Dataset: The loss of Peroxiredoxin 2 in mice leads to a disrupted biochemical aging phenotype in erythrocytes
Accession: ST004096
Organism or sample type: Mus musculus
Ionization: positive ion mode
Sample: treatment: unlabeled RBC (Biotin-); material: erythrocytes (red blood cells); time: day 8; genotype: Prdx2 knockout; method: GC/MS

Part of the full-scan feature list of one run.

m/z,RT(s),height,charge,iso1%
206.3,478,1.1e5,-,-
131.1,478,7.3e4,-,-
59.0,479,7.2e4,1,10
69.0,480,1.2e5,-,-
191.2,480,7.0e4,-,-
146.4,480,8.1e4,-,-
100.1,481,7.4e4,-,-
281.3,481,7.0e4,-,-
281.1,482,1.1e5,-,-
206.6,484,2.3e5,-,-
194.2,485,2.2e5,-,-
76.2,485,1.4e5,-,-
145.8,485,1.2e5,-,-
71.2,485,9.1e4,-,-
89.1,485,8.9e4,-,-
96.1,485,7.0e4,-,-
91.2,485,7.0e4,-,-
104.2,485,6.7e4,-,-
192.5,485,6.7e4,-,-
270.1,485,3.1e5,1,29
193.3,485,2.0e5,-,-
208.1,485,1.9e5,-,-
180.1,485,1.8e5,-,-
59.1,485,1.1e5,-,-
103.1,485,9.3e4,-,-
70.2,485,8.9e4,-,-
178.3,485,8.2e4,-,-
133.2,485,8.0e4,-,-
130.3,485,7.9e4,-,-
58.1,485,7.9e4,-,-
206.2,485,7.8e4,-,-
78.1,485,7.5e4,-,-
209.2,485,7.0e4,-,-
72.0,485,1.2e5,-,-
146.2,487,2.1e5,-,-
203.2,487,1.5e5,-,-
217.2,487,1.3e5,-,-
99.0,487,9.9e4,-,-
116.1,487,9.1e4,-,-
163.1,487,7.4e4,-,-
144.2,487,7.4e4,-,-
103.1,487,6.9e4,-,-
133.1,488,2.8e5,1,18
117.1,488,2.4e5,1,17
216.3,488,1.9e5,-,-
99.5,488,1.7e5,-,-
59.1,488,1.7e5,-,-
131.1,488,1.7e5,-,-
130.2,488,1.6e5,-,-
306.2,488,1.6e5,1,20
204.2,488,1.4e5,-,-
70.0,488,1.4e5,-,-
189.1,488,1.3e5,-,-
142.2,488,1.0e5,-,-
173.9,488,9.5e4,-,-
115.1,488,9.2e4,-,-
191.1,488,8.2e4,-,-
132.0,488,8.1e4,-,-
205.4,488,7.2e4,-,-
292.2,488,7.0e4,-,-
129.4,488,6.7e4,-,-
176.2,488,1.3e5,-,-
146.0,488,1.0e5,-,-
128.1,488,1.0e5,-,-
175.8,488,7.9e4,-,-
206.6,488,1.1e5,-,-
61.0,488,8.2e4,-,-
58.1,489,1.4e5,-,-
229.3,489,1.1e5,-,-
56.1,489,1.1e5,-,-
66.1,489,9.0e4,-,-
228.3,489,7.3e4,-,-
154.0,489,2.3e5,-,-
59.1,489,2.2e5,1,11
55.1,489,1.2e5,-,-
140.1,489,1.2e5,-,-
111.9,489,1.0e5,-,-
141.1,489,7.4e4,-,-
143.1,489,7.0e4,-,-
83.9,489,6.6e4,-,-
71.1,490,9.9e4,-,-
214.1,490,9.3e4,-,-
86.2,490,8.8e4,-,-
206.2,490,9.3e4,-,-
66.1,492,7.4e4,-,-
86.2,493,6.7e4,-,-
315.2,493,1.6e5,-,-
313.6,493,1.0e5,-,-
172.3,493,7.0e4,-,-
171.2,494,2.0e5,-,-
72.1,494,1.2e5,-,-
100.1,494,1.0e5,-,-
316.2,494,8.6e4,-,-
447.1,494,1.2e5,-,-
59.2,496,7.1e4,-,-
206.3,496,8.5e4,-,-
191.0,497,8.6e4,-,-
263.3,498,1.5e5,-,-
221.1,498,1.0e5,-,-
135.2,500,7.4e4,-,-
68.7,500,9.3e4,-,-
146.4,501,8.5e4,-,-
58.1,501,9.6e4,-,-
209.1,502,7.1e4,-,-
206.3,502,7.8e4,-,-
96.1,503,8.5e4,-,-
133.1,503,7.9e4,-,-
115.1,504,2.1e5,-,-
292.2,504,1.3e5,-,-
100.0,504,1.2e5,-,-
143.1,504,8.3e4,-,-
171.3,504,6.7e4,-,-
206.7,506,2.6e5,-,-
209.1,506,9.5e4,-,-
69.1,507,8.4e4,-,-
281.2,507,7.5e4,-,-
267.1,508,8.0e4,1,18
192.1,508,7.3e4,-,-
146.9,508,2.9e5,-,-
96.1,508,7.9e4,-,-
209.2,509,8.4e4,-,-
72.5,509,1.6e5,-,-
260.3,509,1.4e5,-,-
77.1,509,1.1e5,-,-
74.1,509,8.1e4,-,-
143.2,509,6.8e4,-,-
318.0,510,9.7e4,1,14
208.1,510,1.2e5,-,-
191.1,510,1.1e5,-,-
148.1,510,1.1e5,-,-
129.0,511,1.5e5,-,-
247.3,511,8.8e4,1,21
299.0,511,1.3e5,-,-
100.2,511,8.9e4,-,-
146.1,511,8.6e4,-,-
115.5,511,6.8e4,-,-
299.2,512,1.8e5,1,27
115.0,512,1.0e5,-,-
206.7,512,1.9e5,-,-
116.1,512,9.2e4,-,-
190.9,512,7.4e4,-,-
281.2,512,1.0e5,-,-
72.1,512,8.9e4,-,-
206.0,512,6.6e4,-,-
75.0,513,1.6e5,-,-
72.4,514,8.7e4,-,-
58.1,515,1.2e5,-,-
84.1,515,1.4e5,-,-
118.1,515,7.3e4,-,-
86.1,516,7.9e4,-,-
206.2,517,8.8e4,-,-
146.5,518,1.0e5,-,-
149.3,518,7.9e4,-,-
176.1,520,7.2e4,-,-
75.0,520,1.7e5,-,-
281.1,520,9.6e4,-,-
209.1,520,7.5e4,-,-
59.2,520,6.7e4,-,-
369.1,520,1.5e5,-,-
299.1,521,9.8e4,-,-
217.1,521,8.6e4,-,-
72.5,522,2.6e5,-,-
212.2,522,1.5e5,-,-
211.1,522,1.0e5,-,-
74.2,522,8.8e4,-,-
69.1,522,7.1e4,-,-
280.8,523,6.7e4,-,-
146.6,526,1.7e5,-,-
66.2,526,7.6e4,-,-
355.1,526,1.0e5,-,-
223.2,526,7.3e4,-,-
221.2,526,1.1e5,-,-
206.5,526,1.0e5,1,18
355.3,526,9.9e4,-,-
267.1,526,7.8e4,-,-
118.2,527,8.0e4,-,-
59.1,527,1.2e5,-,-
176.3,527,1.1e5,-,-
89.1,527,7.3e4,-,-
191.1,528,7.1e4,-,-
217.2,528,7.4e4,-,-
162.3,528,6.9e4,-,-
102.2,528,1.9e5,-,-
216.2,528,9.7e4,-,-
140.3,528,8.6e4,-,-
244.3,528,7.5e4,-,-
141.3,528,2.0e5,-,-
69.3,528,1.5e5,-,-
348.3,528,1.2e5,-,-
115.2,528,1.0e5,-,-
243.3,528,8.6e4,-,-
132.2,528,8.5e4,-,-
139.8,528,7.1e4,-,-
65.9,529,7.5e4,-,-
349.2,530,9.1e4,1,25
205.4,530,6.7e4,-,-
56.1,530,2.3e5,-,-
218.1,530,1.7e5,-,-
348.2,530,1.6e5,-,-
258.2,530,1.3e5,-,-
59.1,530,1.2e5,-,-
243.9,530,1.2e5,-,-
140.1,530,9.8e4,-,-
114.1,530,9.6e4,-,-
274.3,530,9.1e4,1,12
58.1,530,8.8e4,-,-
99.3,530,7.9e4,-,-
220.2,530,7.7e4,-,-
100.1,530,2.6e5,-,-
84.1,530,2.6e5,-,-
131.2,530,1.5e5,-,-
55.2,530,1.5e5,-,-
204.2,530,1.4e5,-,-
127.6,530,1.3e5,-,-
206.3,530,9.7e4,-,-
86.1,530,8.5e4,-,-
57.0,530,7.5e4,-,-
155.2,530,7.1e4,-,-
133.0,530,2.0e5,-,-
146.2,530,1.7e5,-,-
77.0,530,1.4e5,-,-
221.1,530,1.4e5,1,22
355.2,530,1.3e5,1,26
267.1,530,1.1e5,1,22
281.1,531,2.1e5,1,27
285.2,531,6.7e4,-,-
209.1,533,8.6e4,-,-
188.1,533,9.1e4,-,-
72.6,533,1.1e5,-,-
221.2,534,9.1e4,-,-
218.2,534,8.5e4,-,-
146.4,535,1.7e5,-,-
355.0,535,8.0e4,-,-
73.2,537,2.1e5,-,-
74.6,539,7.0e4,-,-
193.3,539,7.3e4,-,-
69.1,539,7.2e4,-,-
148.1,540,7.4e4,-,-
96.0,541,6.8e4,-,-
76.3,541,7.6e4,-,-
281.2,542,1.1e5,-,-
77.1,543,1.1e5,-,-
69.0,543,7.6e4,-,-
208.1,545,1.3e5,-,-
149.1,545,7.1e4,-,-
117.1,545,9.6e4,-,-
133.1,545,8.3e4,-,-
146.4,545,7.6e4,-,-
299.3,546,1.1e5,-,-
74.2,546,6.7e4,-,-
72.3,546,8.1e4,-,-
209.1,547,1.0e5,-,-
206.2,547,9.2e4,-,-
191.0,548,8.3e4,-,-
86.2,549,1.2e5,-,-
206.6,549,9.0e4,-,-
132.1,550,9.6e4,-,-
231.3,550,9.0e4,-,-
116.2,550,1.7e5,-,-
148.1,550,8.8e4,-,-
280.7,551,7.9e4,-,-
191.1,552,8.6e4,-,-
74.7,553,1.0e5,-,-
228.2,553,8.7e4,-,-
341.3,553,1.9e5,1,14
72.4,553,1.1e5,-,-
135.1,554,6.9e4,-,-
148.2,555,9.7e4,-,-
146.7,555,1.4e5,-,-
95.8,555,7.8e4,-,-
206.7,556,2.2e5,-,-
208.1,556,1.4e5,-,-
281.1,557,9.8e4,-,-
133.1,558,2.4e5,-,-
77.1,558,1.9e5,-,-
90.3,558,2.9e5,-,-
105.1,558,2.7e5,-,-
57.1,558,2.6e5,-,-
55.2,558,1.8e5,-,-
78.1,558,1.8e5,-,-
65.0,558,1.8e5,-,-
104.1,558,1.6e5,-,-
71.0,558,1.5e5,-,-
79.2,558,9.9e4,-,-
117.2,558,9.3e4,-,-
85.2,558,8.4e4,-,-
106.1,558,8.3e4,-,-
88.8,558,7.2e4,-,-
132.3,558,6.9e4,-,-
69.1,558,6.9e4,-,-
134.2,558,6.7e4,-,-
56.2,558,1.0e5,-,-
51.2,558,7.6e4,-,-
118.9,559,7.8e4,-,-
205.1,561,1.2e5,-,-
191.1,561,7.4e4,-,-
177.2,561,7.0e4,-,-
189.1,561,2.2e5,1,17
165.2,561,1.8e5,-,-
275.2,561,1.6e5,-,-
115.1,561,1.4e5,-,-
105.0,561,1.2e5,-,-
127.8,561,9.3e4,-,-
276.2,562,2.9e5,-,-
261.3,562,2.4e5,-,-
145.1,562,1.8e5,-,-
291.1,562,1.7e5,-,-
203.1,562,1.6e5,-,-
274.6,562,1.5e5,-,-
55.1,562,1.5e5,-,-
131.2,562,1.3e5,-,-
69.1,562,1.2e5,-,-
129.1,562,1.1e5,-,-
161.0,562,1.1e5,-,-
91.1,562,9.6e4,-,-
128.2,562,9.3e4,-,-
56.2,562,8.6e4,-,-
132.6,562,8.1e4,-,-
71.0,562,7.6e4,-,-
116.1,562,6.8e4,-,-
71.9,562,1.2e5,-,-
61.0,562,8.4e4,-,-
149.1,562,8.3e4,-,-
119.3,562,7.3e4,-,-
105.3,562,7.3e4,-,-
96.2,563,7.8e4,-,-
209.1,564,8.2e4,-,-
299.1,565,7.2e4,-,-
128.0,565,1.8e5,-,-
144.1,565,8.1e4,-,-
100.2,565,7.8e4,-,-
154.2,565,7.2e4,-,-
74.1,566,2.4e5,-,-
102.1,566,2.4e5,-,-
230.2,566,1.7e5,1,16
72.1,566,1.5e5,-,-
146.2,566,1.5e5,-,-
59.1,566,9.9e4,-,-
155.4,566,8.9e4,-,-
133.1,566,8.3e4,1,18
131.1,566,8.0e4,-,-
129.1,566,7.8e4,-,-
142.2,566,7.4e4,-,-
115.0,566,7.3e4,-,-
88.1,566,7.2e4,-,-
99.7,566,7.1e4,-,-
202.3,566,6.8e4,-,-
128.3,566,1.4e5,-,-
148.1,566,9.6e4,-,-
57.2,566,7.8e4,-,-
258.3,566,6.7e4,-,-
96.1,567,6.7e4,-,-
127.9,568,9.5e4,-,-
260.2,568,2.3e5,1,23
217.2,568,1.6e5,-,-
55.0,568,1.3e5,-,-
128.3,568,9.1e4,-,-
74.1,568,8.2e4,-,-
129.2,568,7.0e4,-,-
191.1,569,8.9e4,-,-
149.0,569,7.7e4,-,-
72.3,570,1.5e5,-,-
191.2,573,8.6e4,-,-
206.2,573,8.8e4,-,-
132.3,574,8.6e4,-,-
216.1,574,3.3e5,-,-
155.2,574,3.0e5,-,-
204.2,574,2.9e5,-,-
188.2,574,2.7e5,1,22
72.0,574,2.6e5,-,-
211.2,574,2.5e5,1,20
139.1,574,2.3e5,1,19
205.2,574,2.0e5,-,-
133.1,574,1.8e5,-,-
149.1,574,1.6e5,-,-
202.5,574,1.6e5,-,-
145.6,574,1.4e5,-,-
345.2,574,1.3e5,-,-
113.2,574,1.3e5,-,-
344.4,574,1.2e5,-,-
316.0,574,1.1e5,-,-
226.2,574,1.1e5,-,-
127.2,574,1.1e5,-,-
71.3,574,1.0e5,-,-
260.2,574,8.8e4,-,-
114.3,574,7.3e4,-,-
329.3,574,7.3e4,-,-
112.3,574,7.0e4,-,-
304.2,574,6.9e4,-,-
125.9,575,2.8e5,-,-
131.1,575,2.1e5,-,-
59.1,575,1.6e5,-,-
202.2,575,1.4e5,-,-
218.1,575,1.3e5,-,-
217.1,575,1.2e5,-,-
301.2,575,1.1e5,1,34
149.2,575,1.0e5,-,-
132.1,575,9.5e4,-,-
126.6,575,9.3e4,-,-
154.2,575,8.8e4,-,-
